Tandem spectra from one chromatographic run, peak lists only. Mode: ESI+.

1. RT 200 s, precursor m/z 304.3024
dominant, over 60% at m/z 91.061.
minor, 5 to 25% at m/z 212.240 304.301.

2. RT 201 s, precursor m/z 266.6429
dominant, over 60% at m/z 104.113 136.936 184.077 190.966.
major, 25 to 60% at m/z 86.104 112.995 149.018 154.946 172.956 198.972 216.982.
minor, 5 to 25% at m/z 118.928 125.006 162.952.

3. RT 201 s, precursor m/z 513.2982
dominant, over 60% at m/z 86.103 104.113 457.232.
major, 25 to 60% at m/z 125.005 184.077.
minor, 5 to 25% at m/z 83.095 146.988 154.946 172.956 216.066 216.983 311.258 458.236 476.309.

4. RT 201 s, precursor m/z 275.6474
dominant, over 60% at m/z 79.061 86.104 104.112 125.004 184.080 190.965.
major, 25 to 60% at m/z 81.076 95.093 107.089 109.107 119.090 154.947 172.957 201.929.

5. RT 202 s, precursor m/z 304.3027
dominant, over 60% at m/z 91.061.
major, 25 to 60% at m/z 304.303.
minor, 5 to 25% at m/z 86.102 92.064 172.954 190.967 212.241.

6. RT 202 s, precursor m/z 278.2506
dominant, over 60% at m/z 81.077 86.104 125.006 184.077.
major, 25 to 60% at m/z 98.990 104.113 136.937 154.947 190.967 198.972 216.982.
minor, 5 to 25% at m/z 79.063 95.093 172.956.

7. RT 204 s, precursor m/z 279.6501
dominant, over 60% at m/z 86.103 104.113 172.956 184.078 190.966.
major, 25 to 60% at m/z 125.005 136.937 154.947 198.972 216.982.
minor, 5 to 25% at m/z 81.077 95.093 131.008 180.962.

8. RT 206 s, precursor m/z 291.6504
dominant, over 60% at m/z 86.104 104.113 184.078.
major, 25 to 60% at m/z 79.062 125.006 136.937 154.947 172.957 180.962 190.967 198.972 216.982.
minor, 5 to 25% at m/z 98.990 118.927.

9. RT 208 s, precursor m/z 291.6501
dominant, over 60% at m/z 104.113 184.077.
major, 25 to 60% at m/z 86.104 91.061 125.006 136.937 154.946 172.956 190.967 198.971 216.982.
minor, 5 to 25% at m/z 79.063 118.926 180.960.

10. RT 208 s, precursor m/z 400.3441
dominant, over 60% at m/z 85.036.
major, 25 to 60% at m/z 400.344.
minor, 5 to 25% at m/z 341.269 398.242.
trace, up to 5% at m/z 144.106.

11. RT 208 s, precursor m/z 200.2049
dominant, over 60% at m/z 200.205.
minor, 5 to 25% at m/z 89.083 95.094 100.979 116.115 130.130 135.121 135.931 135.952 153.959 175.977 176.985.
trace, up to 5% at m/z 77.045 174.988.

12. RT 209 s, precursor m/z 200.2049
dominant, over 60% at m/z 200.204.
minor, 5 to 25% at m/z 96.945 100.081 102.102 107.971 125.010 129.961 135.951 139.017 175.099 197.003.
trace, up to 5% at m/z 120.964 177.977 194.987.

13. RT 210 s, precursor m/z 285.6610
dominant, over 60% at m/z 86.104 104.115 154.946 172.959 190.968.
major, 25 to 60% at m/z 79.062 112.995 118.926 136.936 149.020 180.964 184.078 198.973 216.983.

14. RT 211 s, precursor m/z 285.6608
dominant, over 60% at m/z 104.114.
major, 25 to 60% at m/z 86.104 136.937 154.945 172.956 184.078 190.967 216.980.
minor, 5 to 25% at m/z 98.989 104.912 113.000 142.983 180.957 198.969.

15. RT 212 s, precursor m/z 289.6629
dominant, over 60% at m/z 86.104 104.114 154.946 184.079 190.968 198.972.
major, 25 to 60% at m/z 98.993 118.928 125.008 131.007 136.938 172.958 199.944 216.982.

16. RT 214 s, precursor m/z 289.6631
dominant, over 60% at m/z 86.103 104.113 125.006 131.008 154.949 184.077 190.968.
major, 25 to 60% at m/z 112.997 136.937 162.952 172.956 210.971 216.983.
minor, 5 to 25% at m/z 91.060.

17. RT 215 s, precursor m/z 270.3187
dominant, over 60% at m/z 154.948 172.956 270.320.
major, 25 to 60% at m/z 86.104 118.927 136.937 190.967.
minor, 5 to 25% at m/z 85.109 174.951 174.993 181.977 201.008 228.981 246.987.

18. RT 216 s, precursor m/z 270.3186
dominant, over 60% at m/z 270.321.
major, 25 to 60% at m/z 118.924 136.937 154.948 172.958 190.966.
minor, 5 to 25% at m/z 104.113 123.018 145.090 174.994 184.075 194.988 198.969 216.979.

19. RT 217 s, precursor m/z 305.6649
dominant, over 60% at m/z 86.104 104.112 136.936 154.947 172.956 184.078 190.968.
major, 25 to 60% at m/z 79.061 91.062 112.997 118.925 125.005 198.969 216.981.

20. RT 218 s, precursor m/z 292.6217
dominant, over 60% at m/z 154.947 190.968.
major, 25 to 60% at m/z 79.061 86.103 104.114 136.936 172.955 184.077 198.971.
minor, 5 to 25% at m/z 81.077 112.997 208.980 216.981 246.998.

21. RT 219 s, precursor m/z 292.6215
dominant, over 60% at m/z 136.935 154.947 172.957 184.077 190.967.
major, 25 to 60% at m/z 81.078 86.103 104.113.
minor, 5 to 25% at m/z 79.063 88.048 118.926 125.007 216.983 228.978.

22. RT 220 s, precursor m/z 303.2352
dominant, over 60% at m/z 91.060 104.113 136.937 154.948 172.956 190.967.
major, 25 to 60% at m/z 79.062 105.053 118.927 125.005 131.089 184.078.
minor, 5 to 25% at m/z 198.966 228.980.

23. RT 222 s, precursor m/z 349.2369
dominant, over 60% at m/z 349.238.
minor, 5 to 25% at m/z 81.077 93.077 104.112 117.075 131.006 138.997 154.946 161.017 172.955 190.966 269.859 274.893 305.142.

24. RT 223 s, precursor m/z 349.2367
dominant, over 60% at m/z 349.236.
major, 25 to 60% at m/z 79.062 136.939 154.947.
minor, 5 to 25% at m/z 91.061 95.092 105.073 124.116 143.006 190.966 214.973 232.909 256.905 259.175.

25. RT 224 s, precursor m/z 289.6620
dominant, over 60% at m/z 154.947 190.966.
major, 25 to 60% at m/z 104.114 136.935 172.956 184.078 198.972 216.982.
minor, 5 to 25% at m/z 81.076 118.929 125.002 136.916 192.960 214.944.

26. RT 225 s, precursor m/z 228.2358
dominant, over 60% at m/z 228.235.
minor, 5 to 25% at m/z 88.084 119.981 140.049.
trace, up to 5% at m/z 89.083 102.098 106.073 116.112 147.086 151.995 158.972 178.972 201.951 217.114.

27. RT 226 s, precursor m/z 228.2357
dominant, over 60% at m/z 228.235.
minor, 5 to 25% at m/z 81.077 88.084 90.954 94.056 97.062 102.098 111.090 118.972 119.981 123.121 144.143 146.070 172.184.

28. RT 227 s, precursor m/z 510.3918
dominant, over 60% at m/z 86.104 104.113.
major, 25 to 60% at m/z 125.006 184.079.
minor, 5 to 25% at m/z 98.991 166.070 185.078 507.334 510.390.
trace, up to 5% at m/z 87.107 105.113 172.958.

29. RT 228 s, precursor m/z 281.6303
dominant, over 60% at m/z 136.937 172.957 190.967.
major, 25 to 60% at m/z 154.950.
minor, 5 to 25% at m/z 104.110 118.927 125.005 162.956 184.083 192.964 210.921 210.971 228.982 246.988.

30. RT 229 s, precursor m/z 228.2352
dominant, over 60% at m/z 228.236.
minor, 5 to 25% at m/z 88.085 91.063 98.992 107.956 116.981 118.946 131.051 146.084 146.933 162.981 187.126 192.842 219.139.

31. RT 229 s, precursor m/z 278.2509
dominant, over 60% at m/z 81.078 154.947 172.956 190.967.
major, 25 to 60% at m/z 95.093 109.107 136.936 184.077 210.970 228.985 261.221.
minor, 5 to 25% at m/z 82.081 118.926 208.975.

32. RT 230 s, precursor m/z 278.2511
dominant, over 60% at m/z 81.078 136.938 154.949 190.969.
major, 25 to 60% at m/z 79.062 93.077 95.092 104.112 172.957 228.935 228.981.
minor, 5 to 25% at m/z 91.060 109.109 278.249.

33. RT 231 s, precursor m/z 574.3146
dominant, over 60% at m/z 88.047 98.991 389.304.
major, 25 to 60% at m/z 79.061 81.077 86.103 91.061 93.078 104.113 184.076.
minor, 5 to 25% at m/z 95.093 117.076 119.090 125.006.

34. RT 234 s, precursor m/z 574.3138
dominant, over 60% at m/z 88.047 98.990.
major, 25 to 60% at m/z 79.062 81.076 91.061 105.075 184.079 389.307.
minor, 5 to 25% at m/z 86.103 107.091 119.092 133.106 145.107 173.027.

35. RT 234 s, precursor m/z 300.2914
dominant, over 60% at m/z 136.935 154.946 172.957 190.966.
major, 25 to 60% at m/z 81.077 88.047 104.111.
minor, 5 to 25% at m/z 97.064 105.052 118.929 182.941 184.925 208.977 228.976.

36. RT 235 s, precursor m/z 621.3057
dominant, over 60% at m/z 98.990.
major, 25 to 60% at m/z 79.061 91.061 93.077 95.094 109.108 361.279 619.440.
minor, 5 to 25% at m/z 81.040 105.052 105.075 119.090 129.059 155.017.

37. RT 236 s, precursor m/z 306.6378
dominant, over 60% at m/z 154.949 172.958 190.966.
major, 25 to 60% at m/z 210.970.
minor, 5 to 25% at m/z 86.101 91.062 102.935 105.053 118.926 119.094 136.933 180.165 208.973 252.067.

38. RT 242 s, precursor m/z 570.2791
dominant, over 60% at m/z 88.046 98.991 184.077.
major, 25 to 60% at m/z 79.060 81.077 86.104 91.061 93.076 105.076 119.091.
minor, 5 to 25% at m/z 95.092 109.106 125.006 481.229.

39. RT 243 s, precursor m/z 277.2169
dominant, over 60% at m/z 81.076 83.094 95.094.
major, 25 to 60% at m/z 79.062 91.062 133.108.
minor, 5 to 25% at m/z 93.077 100.115 125.099 147.123 154.951 163.154 192.919 263.240.

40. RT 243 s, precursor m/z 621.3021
dominant, over 60% at m/z 79.062 91.061 98.990.
major, 25 to 60% at m/z 93.076 95.095 105.076 107.090 131.092 184.077 261.043 361.273 362.284.
minor, 5 to 25% at m/z 116.998 117.076.

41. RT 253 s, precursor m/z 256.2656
dominant, over 60% at m/z 256.267.
minor, 5 to 25% at m/z 81.079 83.097 85.073 88.081 89.068 95.093 101.089 102.100 115.972 116.113 121.108 125.104 150.106.

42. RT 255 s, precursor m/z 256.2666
dominant, over 60% at m/z 256.268.
minor, 5 to 25% at m/z 95.090 111.087 117.101 135.122 159.079 167.922 184.002 195.212 196.902 214.217 240.260 252.946.

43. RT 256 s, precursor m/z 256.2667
dominant, over 60% at m/z 256.264.
minor, 5 to 25% at m/z 85.069 88.082 95.093 102.097 107.096 111.117 142.001 144.143 148.979 158.156 175.988 226.909 232.218.

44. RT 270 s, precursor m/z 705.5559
dominant, over 60% at m/z 184.078.
minor, 5 to 25% at m/z 86.104 125.005 185.080.

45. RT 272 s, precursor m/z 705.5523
dominant, over 60% at m/z 184.077.
minor, 5 to 25% at m/z 86.104 125.006 185.081.

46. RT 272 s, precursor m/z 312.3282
dominant, over 60% at m/z 312.328.
minor, 5 to 25% at m/z 95.094 102.099 141.987 150.973 164.155 216.056 222.913 234.732 246.036 256.267 293.983 296.058 298.309.

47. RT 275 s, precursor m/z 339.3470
dominant, over 60% at m/z 81.077 83.093.
major, 25 to 60% at m/z 79.062 82.080 83.057 93.076 95.092 97.108 109.106 114.097 123.125 298.316 321.317 339.343.

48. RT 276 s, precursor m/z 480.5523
dominant, over 60% at m/z 480.551.
minor, 5 to 25% at m/z 85.108 189.168.
trace, up to 5% at m/z 141.023 142.982 171.002 177.026 224.981 233.122 293.216 335.256 340.298 405.375 409.217.

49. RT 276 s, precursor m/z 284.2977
dominant, over 60% at m/z 284.296.
minor, 5 to 25% at m/z 83.092 84.088 97.069 266.297 267.289.
trace, up to 5% at m/z 81.075 93.086 98.104 108.098 121.113 198.222 265.263 282.279.

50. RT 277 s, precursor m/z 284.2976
dominant, over 60% at m/z 284.298.
minor, 5 to 25% at m/z 83.094 84.088 266.292 282.285.
trace, up to 5% at m/z 79.062 81.076 86.103 93.079 95.092 102.096 116.110 135.122 266.253.

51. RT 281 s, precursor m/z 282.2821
dominant, over 60% at m/z 83.093 93.076 97.070 97.110 107.090 109.109.
major, 25 to 60% at m/z 81.081 83.048 85.111 110.105 114.098 121.104 247.243 282.281.

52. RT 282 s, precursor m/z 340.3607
dominant, over 60% at m/z 340.357.
major, 25 to 60% at m/z 88.083 338.350.
minor, 5 to 25% at m/z 79.063 81.077 83.092 86.067 95.090 100.121 111.049 125.103 135.008 184.166 303.307.

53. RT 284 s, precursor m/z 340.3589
dominant, over 60% at m/z 340.362.
minor, 5 to 25% at m/z 79.031 79.060 81.078 85.114 86.068 86.106 88.083 97.102 124.094 184.074 187.115 205.108 282.282.

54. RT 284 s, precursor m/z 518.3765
dominant, over 60% at m/z 249.070 361.193.
major, 25 to 60% at m/z 305.131 417.256.
minor, 5 to 25% at m/z 95.092 98.990 105.077 117.002 147.125 173.040 306.137 362.199 418.243 473.318.

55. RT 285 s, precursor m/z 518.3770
dominant, over 60% at m/z 249.068 361.193.
major, 25 to 60% at m/z 98.990 173.038 305.130 362.198 417.256.
minor, 5 to 25% at m/z 86.103 125.005 147.121 184.078 250.073 306.134 473.326.

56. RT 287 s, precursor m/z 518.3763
dominant, over 60% at m/z 249.071 305.133 361.195.
major, 25 to 60% at m/z 184.074 417.259 473.318.
minor, 5 to 25% at m/z 86.104 88.044 93.077 125.004 173.041 270.318 362.200 418.265.

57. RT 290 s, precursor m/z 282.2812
dominant, over 60% at m/z 79.061 83.094 282.282.
major, 25 to 60% at m/z 81.078 84.053 88.083 93.076 95.085 100.079 168.093 169.001 195.183.
minor, 5 to 25% at m/z 144.143 165.070.

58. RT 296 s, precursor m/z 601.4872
dominant, over 60% at m/z 194.998 197.016 210.993 213.010 214.990 229.006 247.016.
major, 25 to 60% at m/z 179.007 196.981 198.993 214.008 232.996 601.483.
minor, 5 to 25% at m/z 182.999.

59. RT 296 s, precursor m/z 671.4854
dominant, over 60% at m/z 671.488.
minor, 5 to 25% at m/z 81.077 83.089 95.093 109.106 119.097 130.112 151.154 158.132 177.118 184.076 282.288 312.309 669.457.

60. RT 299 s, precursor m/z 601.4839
dominant, over 60% at m/z 197.017 198.996 213.010 229.006.
major, 25 to 60% at m/z 179.007 183.000 194.997 210.994 214.990 233.000 247.014 601.485.
minor, 5 to 25% at m/z 198.018 217.006.

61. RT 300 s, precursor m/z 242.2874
dominant, over 60% at m/z 242.288.
minor, 5 to 25% at m/z 105.071 113.022 127.043 129.053 131.028 145.051 149.031 160.088.
trace, up to 5% at m/z 118.038 147.041 149.108 215.123.

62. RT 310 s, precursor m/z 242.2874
dominant, over 60% at m/z 242.290.
minor, 5 to 25% at m/z 77.007 96.005 111.044 113.027 114.042 129.053 130.053 133.028 145.046 147.035 165.083.

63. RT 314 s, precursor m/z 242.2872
dominant, over 60% at m/z 242.288.
major, 25 to 60% at m/z 129.054.
minor, 5 to 25% at m/z 79.060 113.018 114.028 117.052 117.966 130.053 131.030 131.055 133.024 145.048 147.042 208.136.

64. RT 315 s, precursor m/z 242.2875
dominant, over 60% at m/z 242.287.
major, 25 to 60% at m/z 129.055.
minor, 5 to 25% at m/z 77.016 77.104 111.041 113.023 114.012 119.066 126.133 133.030 145.049 174.952 181.082.
trace, up to 5% at m/z 147.051.

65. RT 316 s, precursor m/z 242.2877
dominant, over 60% at m/z 242.287.
major, 25 to 60% at m/z 129.054.
minor, 5 to 25% at m/z 77.015 95.010 113.022 133.028 145.050 147.044 180.112.
trace, up to 5% at m/z 111.045 130.055 223.159 225.120.

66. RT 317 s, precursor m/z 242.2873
dominant, over 60% at m/z 242.290.
major, 25 to 60% at m/z 113.023 129.053.
minor, 5 to 25% at m/z 95.013 108.019 117.058 118.039 131.022 144.066 155.065 214.102 225.148 226.898 227.139.

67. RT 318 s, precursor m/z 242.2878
dominant, over 60% at m/z 242.289.
major, 25 to 60% at m/z 113.022 129.054.
minor, 5 to 25% at m/z 77.014 80.026 85.112 94.039 95.017 101.121 111.041 145.045 198.939 224.154 225.146.

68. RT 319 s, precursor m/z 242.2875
dominant, over 60% at m/z 242.289.
major, 25 to 60% at m/z 113.023.
minor, 5 to 25% at m/z 85.108 95.016 111.053 113.002 129.053 131.050 147.047 167.069 185.098 206.245 223.181 224.126.

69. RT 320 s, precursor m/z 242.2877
dominant, over 60% at m/z 129.054 242.289.
major, 25 to 60% at m/z 85.109 111.045.
minor, 5 to 25% at m/z 78.011 95.007 113.022 115.017 122.076 130.050 147.043 158.102 195.080 216.129.

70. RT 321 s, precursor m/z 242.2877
dominant, over 60% at m/z 129.054 242.289.
major, 25 to 60% at m/z 113.022.
minor, 5 to 25% at m/z 77.010 108.078 111.043 112.050 127.069 131.032 131.172 132.036 145.055 173.045 186.111.

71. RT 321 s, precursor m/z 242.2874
dominant, over 60% at m/z 242.288.
major, 25 to 60% at m/z 113.021 129.052.
minor, 5 to 25% at m/z 77.012 84.094 95.011 114.013 130.058 131.026 155.047 167.057 171.079 207.121 223.175.

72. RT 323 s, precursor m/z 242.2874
dominant, over 60% at m/z 129.054 242.287.
minor, 5 to 25% at m/z 107.045 111.053 113.021 113.085 114.025 130.057 130.166 140.057 147.024 147.044 223.162.

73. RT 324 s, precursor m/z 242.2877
dominant, over 60% at m/z 242.286.
major, 25 to 60% at m/z 129.051 223.165.
minor, 5 to 25% at m/z 83.057 85.111 111.043 115.041 131.053 147.042 149.048 163.093 195.139 198.130 224.168.

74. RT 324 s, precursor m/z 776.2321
dominant, over 60% at m/z 91.064 225.047 299.064.
major, 25 to 60% at m/z 184.077 223.065 285.011 300.063 355.073 359.032.
minor, 5 to 25% at m/z 167.060 226.047 283.030 356.066 371.105.

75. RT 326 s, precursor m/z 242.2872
dominant, over 60% at m/z 242.288.
major, 25 to 60% at m/z 129.052.
minor, 5 to 25% at m/z 77.014 95.008 111.045 145.047 147.044 148.092 184.210 185.057 186.060 207.134 223.163 227.139.

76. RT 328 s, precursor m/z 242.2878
dominant, over 60% at m/z 129.052 242.288.
major, 25 to 60% at m/z 85.106 113.022.
minor, 5 to 25% at m/z 90.984 100.111 111.043 114.027 115.969 142.006 144.057 159.072 163.064 223.168.

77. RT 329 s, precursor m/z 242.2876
dominant, over 60% at m/z 242.287.
major, 25 to 60% at m/z 129.052.
minor, 5 to 25% at m/z 77.048 85.110 93.045 95.019 112.066 113.024 121.045 123.089 128.939 130.056 133.028 223.171.

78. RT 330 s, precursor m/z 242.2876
dominant, over 60% at m/z 242.287.
major, 25 to 60% at m/z 129.055.
minor, 5 to 25% at m/z 94.072 113.024 120.032 130.056 131.030 152.057 160.102 165.088 170.109 223.166 225.147.
trace, up to 5% at m/z 172.113.

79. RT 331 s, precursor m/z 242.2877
dominant, over 60% at m/z 242.287.
major, 25 to 60% at m/z 111.047 129.053 145.047.
minor, 5 to 25% at m/z 77.015 81.079 93.077 113.024 129.029 133.028 207.136.
trace, up to 5% at m/z 156.083.

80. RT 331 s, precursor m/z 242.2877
dominant, over 60% at m/z 242.288.
major, 25 to 60% at m/z 113.022.
minor, 5 to 25% at m/z 84.033 127.038 129.051 131.031 133.029 134.082 145.048 146.050 150.051 196.098 197.082 227.138.

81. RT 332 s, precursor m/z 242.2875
dominant, over 60% at m/z 242.288.
major, 25 to 60% at m/z 129.053.
minor, 5 to 25% at m/z 84.034 95.015 111.047 127.039 130.052 131.060 133.029 147.042 160.090 207.136.
trace, up to 5% at m/z 225.137.

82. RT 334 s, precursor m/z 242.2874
dominant, over 60% at m/z 242.287.
major, 25 to 60% at m/z 129.054 145.046 223.165.
minor, 5 to 25% at m/z 84.031 85.108 111.045 113.022 115.019 131.033 133.011 142.062 147.043 196.101.

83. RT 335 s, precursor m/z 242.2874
dominant, over 60% at m/z 129.052 242.288.
major, 25 to 60% at m/z 113.023.
minor, 5 to 25% at m/z 79.028 85.110 95.015 111.047 112.044 120.031 130.051 133.029 160.087 186.075 223.169.

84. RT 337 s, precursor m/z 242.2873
dominant, over 60% at m/z 129.054 242.287.
major, 25 to 60% at m/z 113.024.
minor, 5 to 25% at m/z 85.107 92.056 93.043 97.042 118.036 127.035 131.038 147.047 161.082 161.127 223.169.

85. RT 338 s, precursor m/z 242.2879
dominant, over 60% at m/z 242.287.
major, 25 to 60% at m/z 111.044 113.021 129.051.
minor, 5 to 25% at m/z 85.109 112.042 114.060 128.037 129.016 142.056 145.013 145.053 207.130 223.164.

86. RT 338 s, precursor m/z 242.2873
dominant, over 60% at m/z 242.288.
major, 25 to 60% at m/z 129.055.
minor, 5 to 25% at m/z 85.106 111.047 113.020 116.050 131.036 131.048 145.048 161.059 182.101 224.179 225.140.
trace, up to 5% at m/z 147.045.

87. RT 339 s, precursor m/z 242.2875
dominant, over 60% at m/z 242.288.
major, 25 to 60% at m/z 113.022 129.055.
minor, 5 to 25% at m/z 76.033 85.107 95.020 115.020 129.118 145.045 147.045 156.084 160.090 187.093 218.000.

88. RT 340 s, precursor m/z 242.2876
dominant, over 60% at m/z 129.056 242.287.
major, 25 to 60% at m/z 113.024.
minor, 5 to 25% at m/z 79.031 83.068 95.014 111.043 112.039 131.033 133.029 145.047 146.051 148.042 203.102.

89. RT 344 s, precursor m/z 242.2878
dominant, over 60% at m/z 242.289.
major, 25 to 60% at m/z 113.023 129.052.
minor, 5 to 25% at m/z 77.012 85.104 95.058 111.043 123.061 127.036 131.052 147.041 183.074 223.158.
trace, up to 5% at m/z 81.079.

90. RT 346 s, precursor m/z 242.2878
dominant, over 60% at m/z 129.054.
major, 25 to 60% at m/z 145.047 147.042 242.288.
minor, 5 to 25% at m/z 91.061 113.020 130.049 131.053 133.024 172.102 173.139 179.106 183.070 223.150.

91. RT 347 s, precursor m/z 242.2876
dominant, over 60% at m/z 113.023 242.289.
major, 25 to 60% at m/z 129.051.
minor, 5 to 25% at m/z 83.095 85.100 94.037 111.045 131.035 144.061 145.041 145.054 160.080 223.168.

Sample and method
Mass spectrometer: impact
Preparation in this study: Tissue homogenized in 50% methanol (aqueous) then 3:1 dichloromethane:methanol (organic); UHPLC C8 column, water/acetonitrile with 0.1% formic acid; Bruker Maxis Impact HD QTOF, positive mode, data-dependent MS/MS.
This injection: method: aqueous extract, LC-MS positive; run type: pooled QC
Study: Leishmania major ear infection Apr 2017
Tags: cutaneous leishmaniasis, ear
